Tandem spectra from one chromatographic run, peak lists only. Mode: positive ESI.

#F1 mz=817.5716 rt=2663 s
(184.0695,25%)
(491.7753,18%)
(535.5094,8%)
(638.5696,100%)
(664.8274,56%)
(671.5857,62%)
(719.6021,65%)
(760.3090,31%)

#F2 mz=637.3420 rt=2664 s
(375.2075,4%)
(431.1294,12%)
(432.3104,10%)
(581.3357,100%)

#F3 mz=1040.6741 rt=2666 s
(272.1263,28%)
(283.2430,30%)
(428.3674,59%)
(476.4373,31%)
(647.3043,61%)
(648.2929,70%)
(702.0374,49%)
(721.1613,62%)
(723.6882,41%)
(759.1129,100%)
(929.5269,44%)
(938.4507,51%)
(952.0226,28%)
(992.8849,60%)
(1004.7789,19%)
(1015.3724,22%)
(1022.8395,57%)
(1031.2561,40%)

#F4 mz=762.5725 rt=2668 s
(184.0175,44%)
(185.0470,4%)
(496.3301,5%)
(575.5415,4%)
(576.6228,8%)
(577.5635,40%)
(603.6687,8%)
(621.5817,100%)
(664.4928,53%)
(703.4987,4%)
(704.6643,12%)
(744.7059,36%)

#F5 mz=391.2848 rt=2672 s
(133.1060,35%)
(149.0559,27%)
(191.0591,40%)
(195.0960,91%)
(237.3000,100%)
(265.2356,67%)
(267.0258,15%)
(279.1843,68%)
(321.2191,47%)
(373.4281,96%)

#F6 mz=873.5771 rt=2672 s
(221.9712,7%)
(224.0556,7%)
(265.2235,11%)
(284.9776,12%)
(314.3398,10%)
(317.1241,7%)
(349.1035,10%)
(369.3287,14%)
(370.3190,11%)
(372.3234,13%)
(487.0120,15%)
(506.2911,6%)
(531.5877,41%)
(543.3179,9%)
(579.0428,10%)
(591.6445,7%)
(605.5401,12%)
(611.7355,24%)
(612.5605,37%)
(613.6055,100%)
(615.3314,22%)
(635.9237,7%)
(687.6118,7%)
(688.6445,22%)
(699.3674,5%)
(727.5229,7%)
(768.2317,8%)
(772.3334,29%)
(779.4469,15%)
(789.5220,15%)
(813.4401,11%)
(815.4454,10%)
(827.4154,18%)
(842.1364,14%)
(855.6683,56%)
(873.5878,94%)

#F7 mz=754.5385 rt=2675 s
(183.9943,100%)
(185.0544,22%)

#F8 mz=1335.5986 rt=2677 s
(473.8509,5%)
(628.5812,9%)
(699.2909,100%)
(970.7642,13%)
(1018.6389,5%)
(1039.7289,7%)
(1055.9280,5%)
(1133.9254,6%)
(1173.6705,8%)
(1250.8826,87%)
(1266.8485,5%)
(1278.0308,12%)
(1299.6445,6%)
(1300.7461,8%)
(1303.9646,7%)
(1316.8442,4%)

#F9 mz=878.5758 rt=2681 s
(184.0130,61%)
(257.1769,16%)
(353.2946,22%)
(355.3336,13%)
(362.2452,27%)
(413.1989,18%)
(502.6642,18%)
(509.5094,14%)
(537.7367,23%)
(553.6741,22%)
(554.7299,51%)
(597.7649,32%)
(612.7384,41%)
(617.4884,13%)
(620.2574,21%)
(622.2426,19%)
(633.7314,19%)
(637.4510,49%)
(639.3696,21%)
(651.3516,34%)
(672.0950,24%)
(678.4583,12%)
(718.3242,16%)
(724.8262,24%)
(726.5515,13%)
(755.3522,26%)
(765.5184,36%)
(778.5824,26%)
(780.7734,17%)
(791.8052,12%)
(804.7056,13%)
(819.5873,29%)
(851.5985,31%)
(860.6172,100%)
(861.5685,12%)
(869.9152,76%)

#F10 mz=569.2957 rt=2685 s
(401.1068,20%)
(457.1693,100%)
(513.2321,14%)

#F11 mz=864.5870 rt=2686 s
(522.4081,9%)
(558.5100,10%)
(570.2848,8%)
(685.2754,6%)
(715.2045,8%)
(726.3088,13%)
(763.5502,15%)
(804.5759,5%)
(807.4696,4%)
(827.5458,5%)
(829.2896,5%)
(841.9761,5%)
(846.7587,100%)
(847.6100,11%)

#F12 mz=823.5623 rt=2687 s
(120.9663,30%)
(124.0373,6%)
(184.0729,48%)
(185.0768,5%)
(222.0135,100%)
(223.0178,8%)
(339.2890,11%)
(365.3052,11%)
(485.2595,9%)
(602.5245,10%)
(624.5075,11%)

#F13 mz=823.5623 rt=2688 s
(352.1758,4%)
(386.3140,19%)
(459.1725,13%)
(471.3389,12%)
(523.8715,5%)
(589.0006,7%)
(605.6060,17%)
(697.4069,9%)
(725.5834,54%)
(763.8052,10%)
(805.4764,100%)

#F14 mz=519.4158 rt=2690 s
(164.0905,10%)
(208.1125,17%)
(221.1053,40%)
(271.1093,16%)
(307.3305,18%)
(331.1764,7%)
(336.2560,19%)
(352.3144,17%)
(353.3157,8%)
(401.0983,16%)
(412.2124,26%)
(458.0016,60%)
(459.3567,34%)
(463.2608,11%)
(483.3324,22%)
(501.3930,100%)
(503.1935,29%)
(504.3334,23%)
(505.3802,29%)
(510.9466,53%)

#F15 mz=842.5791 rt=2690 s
(184.0287,30%)
(262.2749,26%)
(264.1968,33%)
(283.1475,26%)
(411.8659,16%)
(416.1569,8%)
(471.3931,21%)
(481.3856,38%)
(488.5530,26%)
(496.1758,29%)
(500.5953,23%)
(502.9962,27%)
(509.4589,20%)
(518.5875,72%)
(558.1703,21%)
(572.4581,35%)
(615.6061,100%)
(624.4661,16%)
(657.4764,37%)
(659.5266,47%)
(674.6422,27%)
(697.5494,18%)
(721.4639,42%)
(725.2262,39%)
(732.7352,21%)
(744.8252,72%)
(764.5444,62%)
(782.3121,31%)
(806.5627,16%)
(824.5865,75%)
(832.3779,24%)

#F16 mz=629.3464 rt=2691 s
(136.1034,15%)
(143.1050,15%)
(145.1464,31%)
(147.0847,13%)
(165.1657,20%)
(181.1967,15%)
(199.2496,13%)
(203.1687,15%)
(204.1936,26%)
(215.2669,25%)
(227.2192,19%)
(233.2002,13%)
(235.1173,29%)
(243.1079,15%)
(267.2664,16%)
(269.2841,17%)
(298.2037,17%)
(313.3459,40%)
(314.2879,31%)
(315.3807,53%)
(316.3044,17%)
(339.3155,57%)
(340.3665,100%)
(345.3412,58%)
(346.3139,65%)
(373.2988,45%)
(436.4594,18%)
(449.5027,17%)
(453.4974,14%)
(537.7891,19%)
(543.1606,15%)
(554.5128,19%)
(573.6693,23%)
(583.5179,18%)
(611.7427,22%)
(620.4246,14%)

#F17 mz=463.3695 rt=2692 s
(85.0677,17%)
(111.0568,7%)
(141.0936,29%)
(142.0498,30%)
(143.1112,16%)
(149.9790,6%)
(155.1866,14%)
(157.1726,5%)
(164.9792,6%)
(182.9934,8%)
(241.0255,5%)
(277.1082,6%)
(289.1604,21%)
(290.0938,24%)
(291.0524,40%)
(295.1719,14%)
(304.3240,21%)
(305.1750,70%)
(307.1977,20%)
(308.1790,14%)
(309.1828,20%)
(322.2495,8%)
(323.2167,14%)
(331.1278,7%)
(333.1352,14%)
(351.2322,53%)
(362.1869,8%)
(381.2321,10%)
(398.3785,5%)
(404.2596,11%)
(420.1231,5%)
(427.2936,6%)
(445.4786,49%)
(446.2976,23%)
(455.2455,6%)
(463.3757,100%)

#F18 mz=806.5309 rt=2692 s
(184.0611,20%)
(186.0580,18%)
(240.9231,32%)
(370.2950,70%)
(448.0385,5%)
(479.9870,32%)
(506.1506,19%)
(533.5397,31%)
(534.5417,14%)
(550.2933,21%)
(574.7653,13%)
(588.3314,100%)
(607.6694,67%)
(608.4442,23%)
(623.3176,27%)
(625.6085,49%)
(626.9379,53%)
(705.5419,39%)
(747.6071,8%)
(748.6799,36%)
(788.6556,84%)
(790.3125,19%)

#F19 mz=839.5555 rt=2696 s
(391.0540,13%)
(421.3466,88%)
(422.0730,12%)
(483.2296,61%)
(501.2241,74%)
(510.4385,33%)
(545.5345,34%)
(572.4600,41%)
(620.4895,48%)
(639.7040,64%)
(738.8253,62%)
(756.8439,51%)
(777.6692,59%)
(781.3529,100%)
(803.6770,46%)
(821.7133,23%)

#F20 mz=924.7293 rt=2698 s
(299.0250,5%)
(371.2239,6%)
(488.2828,18%)
(507.2259,9%)
(577.5991,19%)
(595.2960,9%)
(626.4966,9%)
(663.5243,18%)
(664.5486,100%)
(665.5294,14%)
(668.2777,4%)
(706.4435,56%)
(707.4866,12%)
(781.6617,5%)
(906.7465,14%)
(907.4568,4%)

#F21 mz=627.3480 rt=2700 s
(131.1171,12%)
(133.1615,13%)
(143.0762,9%)
(145.0817,24%)
(161.1534,10%)
(163.1530,12%)
(171.1181,15%)
(175.2088,13%)
(187.1727,15%)
(189.1948,9%)
(201.2126,27%)
(203.2315,43%)
(213.1261,10%)
(215.2242,30%)
(229.2504,9%)
(239.2675,20%)
(241.2790,11%)
(247.2551,10%)
(265.2126,17%)
(273.1960,10%)
(287.3248,10%)
(289.3224,10%)
(297.3108,33%)
(313.2926,69%)
(315.3221,24%)
(325.3051,12%)
(339.3153,87%)
(340.3525,17%)
(341.3184,15%)
(345.3519,36%)
(353.3574,22%)
(371.3881,100%)
(387.3804,13%)
(553.5878,13%)
(571.7728,12%)
(609.6866,15%)

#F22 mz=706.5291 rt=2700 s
(184.0733,100%)
(185.0769,24%)
(186.0777,11%)

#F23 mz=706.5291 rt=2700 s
(183.9781,100%)
(184.9815,28%)
(185.9820,12%)

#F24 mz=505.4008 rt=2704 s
(219.9442,12%)
(249.2068,21%)
(360.3339,34%)
(405.4695,29%)
(417.2990,16%)
(423.4743,5%)
(431.9347,9%)
(446.1304,55%)
(447.4134,9%)
(448.5127,12%)
(461.5432,24%)
(481.8472,9%)
(487.4072,100%)
(488.2684,60%)
(496.8550,71%)
(497.5378,12%)

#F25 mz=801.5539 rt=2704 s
(184.0051,100%)
(185.1656,12%)
(219.2203,51%)
(219.9536,4%)
(313.3490,6%)
(433.2949,6%)
(463.2835,7%)
(489.2919,10%)
(503.7980,7%)
(520.4572,5%)
(522.5516,11%)
(534.3704,6%)
(561.7997,7%)
(611.4114,8%)
(616.6064,6%)
(617.6293,4%)
(629.6985,14%)
(647.6042,5%)
(660.7965,7%)
(711.8168,5%)
(741.5208,23%)
(744.6295,7%)
(745.7312,4%)
(761.3075,8%)
(783.6333,42%)
(784.5006,39%)

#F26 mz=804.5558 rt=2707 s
(184.0086,100%)
(436.3477,6%)
(482.2033,5%)
(524.2500,4%)
(535.3611,4%)
(786.5272,12%)
(802.4685,5%)

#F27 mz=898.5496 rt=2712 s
(184.0730,100%)
(283.0188,10%)
(302.9603,4%)
(383.1996,21%)
(455.1615,5%)
(539.3142,7%)
(553.3299,11%)

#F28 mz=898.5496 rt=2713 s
(184.0920,4%)
(283.0714,9%)
(302.9393,9%)
(342.2308,5%)
(383.3145,14%)
(616.6925,8%)
(638.4529,100%)
(639.4657,8%)
(661.2560,4%)
(704.4668,7%)
(713.9037,7%)
(745.5016,5%)
(773.4758,6%)
(799.6836,6%)
(813.4988,8%)
(824.5905,5%)
(866.5887,4%)
(880.7645,11%)
(881.8169,14%)

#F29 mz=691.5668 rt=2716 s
(184.0731,100%)
(185.0768,28%)
(186.0775,12%)

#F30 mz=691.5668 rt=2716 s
(184.0085,100%)
(185.0424,20%)
(186.0841,5%)
(673.6309,14%)
(674.4642,4%)

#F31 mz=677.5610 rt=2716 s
(183.9859,100%)
(385.2740,9%)
(391.1948,11%)
(475.3898,11%)
(508.2362,5%)
(526.3304,18%)
(563.7328,7%)
(604.6254,9%)
(660.3099,11%)

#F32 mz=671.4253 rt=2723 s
(183.9555,32%)
(185.1234,7%)
(259.1954,9%)
(265.0847,9%)
(284.3160,9%)
(301.2094,6%)
(411.4432,6%)
(414.2691,5%)
(426.3680,6%)
(429.1062,5%)
(451.2713,7%)
(483.4749,11%)
(484.3219,9%)
(488.4545,35%)
(497.4413,4%)
(514.5295,6%)
(537.4434,16%)
(541.3498,13%)
(553.8373,12%)
(567.5649,5%)
(570.6262,8%)
(572.4760,5%)
(599.4145,7%)
(612.3346,100%)
(613.1466,22%)
(615.5043,8%)
(630.2089,4%)
(635.3580,17%)
(636.5715,15%)
(637.5290,5%)
(639.5338,10%)
(641.3100,7%)
(652.8254,15%)
(653.5000,68%)
(654.3914,20%)
(662.9077,8%)

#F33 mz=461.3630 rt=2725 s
(99.0598,21%)
(141.1045,60%)
(149.0358,4%)
(155.1389,42%)
(287.9409,6%)
(289.1085,100%)
(303.0919,85%)
(307.1673,30%)
(321.1870,27%)

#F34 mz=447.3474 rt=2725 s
(141.0954,43%)
(148.9516,12%)
(289.0712,100%)
(307.1443,16%)

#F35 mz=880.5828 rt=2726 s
(184.0832,29%)
(273.1024,9%)
(286.9334,100%)
(334.2591,11%)
(360.0349,7%)
(480.2616,5%)
(498.2994,7%)
(538.7162,9%)
(556.5472,82%)
(598.2048,8%)
(599.3534,6%)
(625.4874,34%)
(662.5217,23%)
(680.5165,16%)
(695.6732,15%)
(697.5223,11%)
(718.7117,50%)
(730.5787,7%)
(734.8274,9%)
(736.5823,13%)
(764.4357,16%)
(773.1458,12%)
(787.1301,9%)
(793.5358,15%)
(806.3195,13%)
(809.5154,19%)
(821.8431,54%)
(826.8286,17%)
(836.4489,18%)
(848.5530,5%)
(849.7648,7%)
(851.4058,24%)
(853.6077,16%)
(862.5181,25%)

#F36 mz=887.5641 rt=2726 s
(128.0966,7%)
(135.0147,7%)
(136.0387,6%)
(184.0731,100%)
(185.0772,8%)
(276.2217,7%)
(283.0188,55%)
(284.0215,14%)
(314.1738,8%)
(367.0039,6%)
(577.4943,9%)
(586.6946,7%)
(626.0880,6%)
(684.8760,6%)

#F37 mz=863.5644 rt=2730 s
(245.1836,67%)
(271.2652,35%)
(282.9771,57%)
(284.1496,82%)
(285.0021,86%)
(321.2593,55%)
(371.0908,49%)
(403.4225,40%)
(416.1791,18%)
(498.0742,23%)
(499.1729,14%)
(525.6085,52%)
(539.7906,93%)
(560.4504,19%)
(580.4042,24%)
(581.8439,16%)
(600.6911,21%)
(603.2952,58%)
(607.1405,30%)
(632.7115,52%)
(664.6267,34%)
(673.3844,29%)
(675.8733,25%)
(693.7019,24%)
(709.5651,30%)
(725.0229,43%)
(769.7284,45%)
(775.8622,39%)
(789.4413,37%)
(805.1797,50%)
(831.2201,36%)
(845.6885,92%)
(846.3815,71%)
(854.0724,100%)

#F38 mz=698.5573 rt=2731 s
(150.0084,4%)
(184.0731,48%)
(191.1430,9%)
(250.2516,10%)
(262.2527,100%)
(264.2685,16%)
(280.2641,16%)
(310.1294,4%)
(431.0815,4%)
(499.2394,34%)
(518.4954,7%)
(555.3015,27%)
(611.3685,5%)

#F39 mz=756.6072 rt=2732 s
(184.0044,45%)
(185.0036,11%)
(186.0585,4%)
(518.5050,10%)
(536.5002,11%)
(611.4313,13%)
(680.5598,100%)
(698.5355,97%)
(699.4171,7%)
(738.4833,16%)

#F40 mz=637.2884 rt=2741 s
(184.0714,16%)
(215.1415,5%)
(257.0207,6%)
(313.0759,11%)
(367.1390,8%)
(369.1758,24%)
(375.1716,5%)
(393.0927,12%)
(431.2504,6%)
(449.0974,100%)
(450.1230,62%)
(469.1405,5%)
(525.2822,12%)
(581.3298,35%)
(582.2843,8%)

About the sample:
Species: Homo sapiens
Mass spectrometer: LTQ Orbitrap Velos
Preparation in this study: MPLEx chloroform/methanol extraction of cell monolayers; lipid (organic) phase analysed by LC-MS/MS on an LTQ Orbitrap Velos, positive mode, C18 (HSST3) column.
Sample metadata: strain: Calu-3; time: 24 h; material: cultured lung cells, lipid extract; extract: MPLEx chloroform/methanol, organic phase (lipids); treatment: mock infection; method: lipidomics LC-MS/MS, positive mode, C18 column, LTQ Orbitrap Velos
Study: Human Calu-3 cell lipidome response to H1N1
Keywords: omics, lipidomics, H7N9
